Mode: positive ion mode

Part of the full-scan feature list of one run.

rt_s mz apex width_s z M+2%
104 203.034 1.0e4 51 - -
104 255.942 8.2e3 2 - -
105 257.975 7.4e3 7 - -
106 275.073 2.4e4 4 1 -
106 291.051 1.7e4 4 - -
106 134.117 1.4e4 9 1 -
107 188.066 5.9e4 3 1 -
107 137.045 3.4e4 4 - -
107 159.027 9.8e3 4 - -
108 255.942 9.0e3 3 - -
109 290.944 8.3e3 6 - -
109 297.107 1.1e4 3 - -
109 272.933 6.0e3 6 - -
110 209.090 9.7e3 3 - -
110 192.066 1.7e4 3 1 -
110 146.060 9.2e3 3 - -
110 136.073 6.1e3 2 - -
111 255.945 9.5e3 6 - -
111 257.979 6.9e3 2 - -
112 165.044 6.3e3 4 - -
112 167.012 9.9e3 52 - -
112 327.058 8.2e3 2 2 -
112 334.520 7.2e3 2 - -
112 630.081 1.3e4 2 - -
112 346.034 1.3e4 2 2 -
112 355.039 1.1e4 2 - -
112 542.067 1.0e4 2 1 -
112 668.031 5.9e3 2 - -
113 464.081 3.4e4 3 1 -
113 153.040 8.7e3 2 - -
114 479.582 9.4e3 3 2 -
114 310.175 1.7e4 7 - -
114 263.068 8.3e3 4 - -
114 267.029 1.6e4 2 - -
114 333.991 1.1e4 3 - -
114 120.870 9.9e3 2 - -
114 572.135 8.4e3 2 - -
114 95.049 5.8e4 2 1 -
114 250.038 5.6e4 3 - -
114 120.336 5.0e4 2 - -
114 118.064 5.0e4 2 - -
114 149.059 3.5e4 3 1 -
114 369.110 3.1e4 2 1 -
114 102.046 2.3e4 2 - -
114 91.054 2.2e4 2 1 -
114 119.072 1.8e4 2 - -
114 131.049 1.6e4 1 1 -
114 93.069 1.3e4 2 1 -
114 77.039 1.2e4 2 - -
114 204.033 1.1e4 3 - -
114 188.065 1.1e4 3 - -
114 302.000 1.0e4 3 - -
114 234.059 9.0e3 3 1 -
114 247.128 7.8e3 1 - -
114 251.045 6.9e3 3 - -
114 453.066 6.6e3 2 - -
114 245.058 5.8e3 2 - -
114 391.093 5.8e3 2 - -
115 550.118 1.4e4 2 1 -
115 294.538 9.0e3 2 - -
115 279.092 8.4e3 60 1 -
115 152.056 2.1e4 3 - -
115 439.594 1.1e4 2 2 -
115 589.138 1.0e4 2 - -
116 306.049 2.3e4 2 2 -
116 573.143 1.9e4 2 1 -
116 112.050 1.9e4 2 - -
116 462.100 1.7e4 2 1 -
116 315.055 6.8e3 2 - -
116 314.046 6.4e3 1 - -
116 447.056 5.8e3 2 - -
116 367.149 1.2e4 2 1 -
116 336.070 4.2e4 2 1 8
116 617.203 2.6e4 2 1 -
117 440.966 6.7e3 2 - -
117 401.213 8.8e3 2 - -
117 459.601 6.7e3 1 2 -
117 480.253 1.1e4 2 - -
118 263.596 9.6e3 2 2 -
118 488.235 3.9e4 2 1 -
118 250.093 2.4e4 2 - -
118 263.593 1.2e4 3 - -
118 136.061 1.1e4 5 - -
119 305.086 2.0e4 2 - -
119 310.128 1.3e4 3 1 -
119 321.060 5.9e3 2 - -
119 328.694 8.0e3 3 - -
119 265.080 6.8e3 2 - -
119 272.936 6.3e3 3 - -
121 298.045 9.1e4 1 - -
121 316.054 2.8e4 1 1 -
121 88.952 2.5e4 1 - -
121 198.940 2.3e4 2 - -
121 318.877 1.4e4 2 - -
121 188.919 1.4e4 1 - -
121 77.038 1.1e4 1 - -
121 350.835 1.1e4 2 - -
121 231.907 1.1e4 11 - -
121 100.111 9.9e3 1 - -
121 491.829 8.8e3 2 - -
121 257.975 7.2e3 7 - -
121 239.966 5.8e3 8 1 -
122 427.223 1.4e4 2 2 -
122 348.101 9.5e3 2 1 -
123 472.240 1.3e4 2 1 -
123 247.128 1.5e4 2 - -
124 295.130 8.6e3 2 - -
125 231.904 5.9e3 6 - -
126 172.309 1.2e4 2 - -
127 220.117 2.1e4 2 - -
127 242.100 6.3e3 2 - -
128 202.013 5.9e3 117 - -
129 247.128 3.9e4 2 1 -
129 201.123 8.4e3 2 - -
129 120.080 2.1e4 2 1 -
129 223.109 1.7e4 2 - -
130 272.936 7.4e3 3 - -
130 431.531 7.2e3 3 3 -
130 154.990 6.9e3 169 - -
131 257.975 6.6e3 4 - -
131 118.122 7.6e3 22 1 -
131 257.979 6.7e3 4 - -
132 410.724 8.9e3 3 2 -
132 231.907 6.1e3 3 - -
132 207.110 1.6e4 3 - -
132 272.933 7.7e3 3 - -
132 70.012 5.8e3 116 - -
132 201.042 7.2e3 2 - -
133 232.154 1.8e4 2 - -
133 297.170 1.8e4 3 2 -
134 365.213 5.7e4 2 2 -
134 517.262 7.5e3 3 1 -
134 302.195 1.7e4 2 - -
134 128.019 1.6e4 112 - -
134 485.358 1.0e4 2 1 -
135 185.014 2.2e4 1 - -
135 226.037 2.1e4 1 - -
135 244.050 1.1e4 3 - -
135 210.059 8.3e3 3 - -
136 391.230 1.7e4 2 3 -
136 229.152 1.2e4 3 - -
138 239.149 6.9e3 3 - -
138 236.073 6.7e3 5 - -
138 239.966 6.5e3 15 - -
138 257.979 6.4e3 2 - -
138 261.133 7.5e4 2 - -
138 298.097 5.0e4 2 1 4
138 136.062 1.4e4 2 1 -
138 299.097 6.1e3 3 - -
138 360.019 5.7e3 3 - -
138 231.907 5.9e3 7 - -
138 543.806 5.9e3 2 - -
138 230.141 5.7e3 2 - -
138 494.259 2.2e4 2 - -
138 494.007 1.9e4 2 2 -
138 395.409 1.1e4 2 - -
138 571.056 1.0e4 2 - -
138 395.608 9.7e3 3 - -
138 570.808 8.3e3 1 2 -
138 544.057 7.4e3 2 - -
138 588.821 6.4e3 3 - -
138 658.346 6.4e3 3 3 -
138 503.749 6.1e3 1 2 -
139 571.307 7.2e3 2 1 -
139 394.223 7.1e3 2 - -
139 524.959 6.8e3 2 - -
139 393.971 6.7e3 2 2 -
139 551.561 6.3e3 2 - -
140 485.359 2.6e4 2 1 5
140 346.221 9.5e3 2 - -
140 348.174 8.2e3 3 1 -
140 243.184 2.3e4 2 2 -
140 227.081 1.3e4 2 - -
140 373.000 6.1e3 3 - -
140 205.097 5.7e4 2 1 -
140 170.060 3.9e4 2 1 -
140 159.091 2.8e4 2 - -
140 188.318 2.5e4 2 - -
140 117.057 2.3e4 2 - -
140 132.081 2.2e4 2 1 -
140 115.054 2.1e4 2 1 -
140 289.049 1.9e4 2 - -
140 130.064 1.4e4 2 - -
140 142.065 1.3e4 2 - -
140 306.039 9.2e3 2 - -
140 145.083 8.8e3 2 - -
140 243.044 8.4e3 2 - -
142 143.996 7.4e4 40 - -
142 386.630 9.3e3 3 2 -
142 734.300 7.6e3 3 - -
142 298.045 6.0e3 6 - -
143 577.262 1.0e4 2 1 -
143 441.331 8.3e3 2 - -
143 221.169 7.6e3 2 - -
143 454.149 6.5e3 2 - -
143 257.975 6.2e3 13 - -
143 475.506 1.4e4 2 - -
143 475.256 1.3e4 3 2 -
143 633.332 9.1e3 3 3 -
143 273.951 8.0e3 2 - -
143 658.836 6.0e3 3 2 -
143 718.043 5.9e3 2 3 -
143 281.113 2.7e4 2 - -
143 298.040 6.5e3 9 - -
143 682.036 5.9e3 2 3 -
143 532.779 1.4e4 2 - -
144 532.533 1.2e4 2 2 -
144 437.261 1.3e4 2 2 -
144 564.799 6.0e3 2 - -
145 261.143 3.0e4 2 - -
145 390.186 5.6e3 2 - -
146 487.259 9.0e3 2 2 -
146 487.512 9.0e3 3 - -
146 362.191 8.4e3 2 - -
146 284.185 6.9e4 2 - -
146 462.237 7.2e3 2 - -
146 461.987 7.1e3 3 2 -
146 283.175 2.1e4 2 - -
147 305.158 6.2e4 2 1 -
147 686.315 9.6e3 2 1 -
147 155.154 3.3e4 2 1 -
147 529.788 9.4e3 2 - -
147 362.636 7.5e3 2 - -
147 255.945 1.6e4 36 - -
147 316.212 1.5e4 2 1 -
148 184.002 1.5e4 48 - -
148 239.969 6.9e3 3 - -
148 231.904 5.8e3 5 - -
149 139.017 1.1e4 125 - -
149 272.936 8.7e3 2 - -
149 301.118 6.7e3 4 - -
149 236.999 6.0e3 11 - -
149 384.774 1.1e4 2 2 -
149 279.092 7.3e3 19 - -
150 760.881 7.8e3 3 2 -
150 520.242 1.3e4 3 3 -
151 298.044 8.2e4 1 1 -
151 241.981 4.0e4 2 - -
151 362.889 3.1e4 2 - -
151 88.952 2.7e4 1 - -
151 198.941 2.0e4 1 - -
151 188.919 1.7e4 2 - -
151 318.878 1.4e4 1 - -
151 88.021 1.3e4 2 - -
151 120.081 1.2e4 2 - -
151 273.955 1.1e4 4 - -
151 151.034 1.1e4 121 - -
151 100.112 1.0e4 1 - -
151 77.038 7.2e3 1 - -
151 192.940 6.8e3 2 - -
151 540.532 1.0e4 2 2 -
151 432.829 8.9e3 2 - -
151 272.933 8.5e3 19 - -
151 585.376 6.9e3 2 - -
151 432.626 6.3e3 2 - -
152 540.781 1.1e4 2 - -
152 523.234 1.4e4 3 3 -
152 392.676 1.2e4 2 2 -
152 765.372 1.2e4 2 2 -
152 392.929 9.4e3 2 - -
152 295.129 1.2e4 2 1 -
153 268.154 4.7e4 2 - -
153 349.184 7.5e4 2 1 2
153 396.177 6.0e3 2 - -
153 500.270 5.9e3 2 3 -
154 327.200 3.1e4 3 1 -
154 344.227 2.2e4 2 1 -
154 273.955 8.0e3 8 - -
155 239.966 7.7e3 17 - -
155 358.197 1.1e4 2 - -
156 660.632 6.1e4 3 - -
156 578.558 2.4e4 2 - -
156 776.725 5.8e3 3 1 -
156 770.738 8.9e4 2 - -
156 660.775 8.8e4 2 - -
156 660.920 7.3e4 2 - -
156 660.638 6.6e4 3 1 -
156 679.069 6.4e4 2 - -
156 770.568 6.2e4 2 3 -
156 661.060 5.4e4 2 - -
156 771.068 5.1e4 2 - -
156 792.079 4.7e4 2 1 -
156 679.355 4.3e4 2 - -
156 791.912 3.5e4 2 3 -
156 578.431 3.4e4 2 - -
156 792.413 3.1e4 2 - -
156 578.184 3.1e4 2 - -
156 661.207 2.9e4 2 - -
156 660.490 2.6e4 2 1 -
156 770.397 2.5e4 3 1 -
156 924.680 2.1e4 2 1 -
156 710.221 2.1e4 2 - -
156 924.880 2.0e4 2 - -
156 594.186 1.7e4 2 2 -
156 670.783 1.7e4 3 - -
156 661.344 1.7e4 3 - -
156 924.480 1.6e4 3 1 -
156 594.565 1.5e4 2 - -
156 925.080 1.4e4 2 - -
156 710.366 1.2e4 2 - -
156 950.292 1.2e4 3 - -
156 950.491 1.1e4 2 - -
156 792.747 9.5e3 3 - -
156 777.393 9.0e3 2 - -
156 950.089 8.9e3 3 1 -
156 709.651 8.2e3 2 - -
156 950.694 7.8e3 2 - -
156 798.236 7.8e3 2 3 -
156 578.804 7.3e3 3 - -
156 798.742 7.1e3 2 - -
156 621.198 6.9e3 3 2 -
156 932.269 6.9e3 2 - -
156 621.572 6.8e3 2 - -
156 666.202 6.7e3 2 - -
156 666.341 6.6e3 3 - -
156 924.278 6.5e3 2 - -
156 684.486 6.4e3 3 - -
156 932.467 6.3e3 2 - -
156 932.064 6.0e3 2 - -
156 594.067 5.9e3 3 - -
156 666.054 5.8e3 3 - -
156 684.355 5.7e3 2 - -
156 679.216 5.6e4 2 - -
156 678.928 4.5e4 2 1 -
156 578.304 3.7e4 3 - -
156 709.937 2.7e4 2 - -
156 710.078 2.6e4 2 - -
156 670.923 2.5e4 2 - -
156 671.070 2.4e4 2 - -
156 782.576 2.2e4 3 - -
156 709.796 2.2e4 2 - -
156 679.494 2.1e4 3 - -
156 594.315 2.1e4 3 - -
156 828.091 2.0e4 2 - -
156 594.442 1.8e4 2 - -
156 671.209 1.6e4 2 - -
156 782.406 1.6e4 2 3 -
156 777.059 1.4e4 2 - -
156 827.927 1.3e4 2 3 -
156 782.913 1.3e4 3 - -
156 578.678 1.2e4 3 - -
156 679.644 1.2e4 2 - -
156 828.423 1.2e4 2 - -
156 791.745 1.1e4 3 1 -
156 578.056 1.1e4 2 1 -
156 776.897 1.1e4 2 3 -
156 671.358 1.1e4 3 - -
156 798.402 1.0e4 3 - -
156 621.451 9.7e3 2 - -
156 749.393 9.6e3 2 - -
156 587.312 9.5e3 2 - -
156 642.480 9.4e3 3 - -
156 642.340 9.1e3 2 - -
156 642.626 8.8e3 3 - -
156 587.062 8.3e3 2 2 -
156 670.636 8.1e3 1 - -
156 621.321 7.6e3 3 - -
156 925.280 7.0e3 2 - -
156 710.510 6.7e3 2 1 -
156 771.566 6.5e3 3 - -
156 642.767 6.5e3 2 - -
156 782.240 6.4e3 2 1 -
156 594.059 6.0e3 2 - -
156 621.579 5.9e3 2 - -
156 827.751 5.7e3 2 1 -
157 587.435 8.4e3 2 - -
157 652.807 7.9e3 2 2 -
157 749.225 7.5e3 2 3 -
158 383.898 1.4e4 2 3 -
158 646.914 8.7e3 2 - -
158 566.180 7.3e3 2 - -
158 575.338 6.1e3 2 2 -
158 646.629 1.3e4 2 - -
158 646.488 1.1e4 2 - -
158 565.930 1.1e4 2 - -
158 754.229 1.0e4 2 3 -
158 566.055 9.4e3 2 - -
158 754.397 9.1e3 2 - -
158 565.803 8.9e3 2 2 -
158 754.062 7.8e3 2 3 -
158 677.499 7.5e3 2 - -
158 320.123 7.0e3 2 1 -
158 677.640 6.8e3 2 - -
159 239.966 8.2e3 4 - -
160 393.208 6.5e4 2 1 -
160 388.253 4.5e4 2 1 -
160 593.906 2.2e4 2 - -
160 371.224 2.1e4 2 1 -
160 594.106 1.8e4 2 - -
160 593.708 1.4e4 2 1 -
160 594.314 1.2e4 2 - -
160 272.933 9.0e3 5 - -
160 742.133 7.2e3 2 2 -
160 495.096 7.0e3 2 3 -
160 495.258 6.9e3 2 - -
160 742.385 6.7e3 2 - -
160 409.182 5.8e3 2 - -
160 571.101 1.4e4 2 - -
160 571.297 1.2e4 2 - -
160 570.896 9.6e3 2 - -
